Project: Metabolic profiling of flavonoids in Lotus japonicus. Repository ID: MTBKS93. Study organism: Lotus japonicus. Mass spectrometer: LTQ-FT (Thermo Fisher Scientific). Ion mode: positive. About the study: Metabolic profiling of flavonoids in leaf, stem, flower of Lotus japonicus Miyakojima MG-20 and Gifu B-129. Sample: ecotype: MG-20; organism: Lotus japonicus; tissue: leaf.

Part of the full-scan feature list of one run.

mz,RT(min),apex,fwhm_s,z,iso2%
559.3545,26.16,6.9e3,104,2,-
1125.6105,26.16,6.5e3,35,-,-
281.1668,26.16,4.0e3,57,-,-
812.4217,26.22,9.5e3,77,-,-
405.4622,26.42,6.8e3,35,-,-
379.0387,26.48,1.9e4,281,-,-
380.0274,26.48,7.6e3,215,-,-
552.3547,26.48,7.5e3,58,-,-
229.1410,26.54,8.0e3,152,-,-
367.2379,26.54,4.2e3,84,3,-
828.2566,26.61,2.3e4,19,-,-
267.2360,26.61,8.2e3,46,-,-
270.1416,26.61,4.6e3,39,-,-
559.3684,26.67,7.7e3,46,-,-
551.3438,26.67,7.1e3,172,-,-
1101.6282,26.67,6.7e3,103,1,-
569.8342,26.67,6.2e3,88,-,-
280.9222,26.67,5.5e3,99,-,-
1123.7811,26.67,5.1e3,174,-,-
1087.6811,26.67,5.0e3,27,-,-
304.6409,26.74,2.4e4,255,-,-
377.0416,26.74,2.1e4,324,-,-
559.3625,26.74,1.5e4,218,2,-
1147.7584,26.80,2.3e4,143,-,-
376.0325,26.80,2.1e4,31,-,-
1118.6817,26.80,1.9e4,233,1,-
367.2291,26.80,5.3e3,27,-,-
381.0356,26.86,6.3e3,77,-,-
1147.7125,26.86,4.0e3,46,-,-
1123.5527,26.86,3.8e3,31,-,-
294.2640,26.99,2.3e4,92,1,-
370.6114,26.99,9.3e3,24,-,-
1105.7098,27.05,5.8e3,142,-,-
1123.7994,27.05,5.2e3,42,-,-
367.2287,27.14,5.5e3,49,-,-
229.1410,27.18,6.8e3,76,-,-
267.2357,27.18,6.1e3,27,-,-
236.1839,27.18,5.4e3,57,-,-
207.1591,27.24,6.5e3,92,-,-
1146.7082,27.24,5.4e3,61,-,-
816.9850,27.24,5.0e3,23,-,-
378.0294,27.31,1.8e4,34,-,-
260.1128,27.37,9.8e3,42,-,-
811.8976,27.37,4.6e3,42,-,-
294.2639,27.44,2.3e4,38,-,-
250.2093,27.44,9.1e3,84,-,-
281.1705,27.44,7.2e3,57,-,-
561.8625,27.44,4.5e3,34,-,-
367.5708,27.44,4.4e3,73,-,-
562.8362,27.50,1.2e4,294,-,-
375.2259,27.50,5.6e3,38,-,-
560.3659,27.56,3.3e3,50,-,-
260.1126,27.63,7.3e3,15,-,-
757.2181,27.63,7.0e3,15,-,-
381.0353,27.63,5.5e3,23,-,-
773.2146,27.69,2.1e4,19,-,-
376.0332,27.69,1.9e4,23,-,-
551.8484,27.69,4.5e3,38,-,-
374.8998,27.75,1.1e4,101,3,-
609.2584,27.75,6.4e3,72,-,-
280.9223,27.75,5.4e3,84,-,-
379.0337,27.75,3.5e3,45,-,-
264.1425,27.82,7.2e3,15,-,-
816.9846,27.82,5.9e3,42,-,-
224.1857,27.88,1.0e4,51,-,-
551.3359,27.88,6.5e3,46,-,-
272.1911,27.88,6.0e3,19,-,-
250.2094,27.94,8.4e3,27,-,-
814.9881,27.94,6.5e3,46,-,-
1123.5401,27.94,5.7e3,53,-,-
405.7102,27.94,5.5e3,78,-,-
236.1837,27.94,4.7e3,30,-,-
374.5653,28.01,1.6e4,278,3,-
266.2294,28.01,9.8e3,38,-,-
559.3685,28.01,6.6e3,50,-,-
367.2295,28.01,5.7e3,246,3,-
1146.6939,28.01,4.1e3,29,-,-
1125.6106,28.07,6.0e3,116,-,-
559.8564,28.07,5.7e3,61,-,-
1120.6852,28.07,5.0e3,60,-,-
281.1738,28.07,3.4e3,44,-,-
1124.8012,28.07,2.7e3,34,-,-
563.3438,28.13,5.4e3,220,-,-
280.9234,28.13,4.3e3,23,-,-
294.2639,28.20,2.1e4,30,-,-
570.3143,28.20,4.3e3,55,-,-
272.1911,28.26,7.4e3,41,-,-
559.3539,28.26,5.8e3,59,-,-
1165.7089,28.32,2.3e4,18,-,-
1165.4593,28.32,1.4e4,17,2,-
811.3965,28.32,1.1e4,66,-,-
1139.4257,28.32,8.3e3,32,-,-
260.1129,28.32,8.1e3,37,-,-
1087.6804,28.32,6.8e3,59,-,-
203.0955,28.32,5.6e3,60,-,-
1008.4546,28.32,4.4e3,18,-,-
1301.9167,28.39,2.0e4,13,-,-
567.2800,28.39,1.9e4,37,-,-
1302.0596,28.39,1.8e4,16,-,-
648.1769,28.39,1.7e4,25,-,-
567.3427,28.39,1.5e4,37,-,-
648.3915,28.39,1.3e4,32,-,-
1133.9309,28.39,1.1e4,29,3,-
567.2724,28.39,9.0e3,38,-,-
567.5295,28.39,8.6e3,33,-,-
567.2094,28.39,7.3e3,36,-,-
252.2169,28.39,7.1e3,115,-,-
405.7099,28.39,6.6e3,122,-,-
567.3959,28.39,6.3e3,46,-,-
1123.7962,28.39,4.2e3,45,-,-
567.2172,28.43,2.0e4,34,-,-
567.1544,28.43,1.6e4,25,-,-
1166.0830,28.43,1.2e4,22,-,-
648.4631,28.43,1.1e4,34,-,-
314.4264,28.43,1.1e4,11,-,-
314.4292,28.43,1.0e4,11,-,-
648.3084,28.43,7.4e3,18,-,-
648.1128,28.43,6.3e3,32,-,-
567.2666,28.43,4.8e3,18,-,-
378.0997,28.43,3.7e3,11,-,-
1134.7661,28.48,2.1e4,25,-,-
1296.5797,28.48,1.8e4,32,-,-
1296.4354,28.48,1.8e4,29,-,-
567.4053,28.48,1.7e4,25,-,-
648.2487,28.48,1.6e4,34,-,-
648.3203,28.48,1.6e4,29,-,-
1301.7719,28.48,1.5e4,14,-,-
567.4677,28.48,1.2e4,25,-,-
1165.8355,28.48,1.1e4,32,-,-
648.5345,28.48,7.8e3,26,-,-
229.1410,28.48,5.0e3,23,-,-
1009.1653,28.52,2.4e4,49,-,-
1134.3905,28.52,2.2e4,45,2,-
1135.0154,28.52,1.1e4,34,-,-
1134.1389,28.52,8.8e3,29,2,-
567.0921,28.52,6.7e3,41,-,-
648.3783,28.52,6.6e3,32,-,-
562.3622,28.52,4.0e3,26,-,-
379.0387,28.57,2.3e4,204,-,-
567.4117,28.57,7.4e3,18,-,-
567.0973,28.57,4.4e3,26,-,-
1164.3168,28.63,2.1e4,16,2,-
551.8550,28.63,1.7e4,62,-,-
367.2313,28.63,7.2e3,276,-,-
203.0940,28.63,5.4e3,36,-,-
567.3274,28.63,4.9e3,26,-,-
567.1461,28.63,4.8e3,24,-,-
1164.4422,28.68,2.2e4,16,2,-
505.0924,28.68,2.0e4,13,-,-
378.0304,28.68,1.7e4,42,-,-
1330.3594,28.68,1.6e4,13,-,-
1164.1909,28.68,1.3e4,12,-,-
224.1857,28.68,9.0e3,45,-,-
609.2592,28.68,7.1e3,36,-,-
367.2377,28.68,6.7e3,92,-,-
1008.6844,28.68,6.7e3,38,-,-
236.1839,28.68,6.2e3,99,-,-
405.2081,28.73,1.7e4,96,-,-
1126.6453,28.73,8.2e3,153,-,-
609.3009,28.73,5.1e3,29,-,-
1008.1639,28.79,1.9e4,17,-,-
1085.9446,28.79,9.5e3,11,-,-
1008.5740,28.79,5.9e3,41,-,-
270.1417,28.79,4.3e3,86,-,-
1404.8127,28.83,1.4e4,17,-,-
405.4616,28.83,1.2e4,44,-,-
1123.5477,28.83,3.1e3,24,-,-
591.1841,28.92,2.2e4,8,-,-
1124.6110,28.92,1.6e4,272,-,-
272.1915,28.92,9.0e3,37,-,-
203.0951,28.92,5.3e3,57,-,-
562.8285,28.92,5.1e3,34,-,-
405.7055,28.92,3.0e3,24,-,-
1188.5219,28.96,2.2e4,22,2,-
796.1781,28.96,1.8e4,26,-,-
486.6492,28.96,1.3e4,10,-,-
1124.7419,28.96,8.5e3,22,-,-
216.5572,28.96,7.4e3,17,-,-
375.2312,28.96,6.0e3,155,-,-
216.5543,28.96,5.8e3,21,-,-
389.6114,28.96,3.3e3,20,-,-
252.7396,29.00,1.9e4,12,-,-
776.1723,29.00,1.7e4,17,2,-
595.1548,29.00,1.7e4,17,-,-
810.1306,29.00,1.6e4,18,1,-
388.3478,29.00,1.1e4,9,-,-
760.2067,29.00,9.4e3,12,-,-
216.5564,29.00,8.5e3,21,-,-
969.7925,29.00,8.4e3,10,-,-
216.5579,29.00,7.7e3,10,-,-
390.0980,29.00,6.7e3,24,-,-
756.7199,29.00,6.3e3,15,-,-
1124.7890,29.00,4.2e3,48,-,-
1404.5263,29.04,2.3e4,12,-,-
389.5970,29.04,2.0e4,17,2,-
433.1065,29.04,2.0e4,12,-,-
439.1133,29.04,2.0e4,15,-,-
379.6106,29.04,1.8e4,21,-,-
784.1799,29.04,1.6e4,9,-,-
801.1842,29.04,1.6e4,15,-,-
